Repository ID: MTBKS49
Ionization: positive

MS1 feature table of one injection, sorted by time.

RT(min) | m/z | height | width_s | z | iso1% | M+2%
13.49 | 617.412 | 3.2e1 | 4 | - | - | -
13.49 | 183.961 | 2.7e1 | 10 | - | - | -
13.50 | 732.550 | 4.5e1 | 7 | - | - | -
13.50 | 656.273 | 3.9e1 | 18 | - | - | -
13.51 | 689.274 | 2.8e1 | 11 | - | - | -
13.52 | 149.022 | 6.1e1 | 11 | - | - | -
13.53 | 689.287 | 3.2e1 | 8 | - | - | -
13.53 | 313.900 | 2.7e1 | 17 | - | - | -
13.54 | 101.967 | 4.9e1 | 6 | - | - | -
13.56 | 673.283 | 2.3e1 | 4 | - | - | -
13.56 | 102.127 | 3.5e1 | 28 | - | - | -
13.56 | 133.973 | 3.0e1 | 13 | - | - | -
13.56 | 142.987 | 3.0e1 | 6 | - | - | -
13.56 | 114.956 | 2.4e1 | 20 | - | - | -
13.57 | 633.404 | 5.7e1 | 9 | - | - | -
13.57 | 634.415 | 3.2e1 | 10 | - | - | -
13.59 | 607.250 | 6.0e1 | 16 | - | - | -
13.60 | 524.365 | 3.0e1 | 16 | - | - | -
13.61 | 245.877 | 5.6e1 | 30 | - | - | -
13.61 | 633.412 | 4.5e1 | 6 | - | - | -
13.61 | 141.978 | 3.2e1 | 6 | - | - | -
13.61 | 114.960 | 2.8e1 | 5 | - | - | -
13.62 | 608.253 | 2.6e1 | 5 | - | - | -
13.62 | 297.077 | 2.3e1 | 6 | - | - | -
13.63 | 183.960 | 2.5e1 | 8 | - | - | -
13.65 | 186.980 | 5.2e1 | 24 | - | - | -
13.66 | 223.987 | 3.6e1 | 8 | - | - | -
13.66 | 615.390 | 2.9e1 | 2 | - | - | -
13.67 | 639.272 | 5.5e1 | 6 | - | - | -
13.67 | 613.469 | 3.0e1 | 4 | - | - | -
13.68 | 732.551 | 4.8e1 | 14 | - | - | -
13.69 | 100.956 | 2.8e1 | 12 | - | - | -
13.70 | 223.983 | 3.2e1 | 9 | - | - | -
13.71 | 244.884 | 2.6e1 | 6 | - | - | -
13.72 | 140.992 | 6.9e1 | 4 | - | - | -
13.72 | 284.909 | 2.8e1 | 5 | - | - | -
13.72 | 183.957 | 2.3e1 | 5 | - | - | -
13.72 | 113.013 | 3.3e1 | 5 | - | - | -
13.73 | 613.481 | 2.7e1 | 4 | - | - | -
13.78 | 639.279 | 4.5e1 | 9 | - | - | -
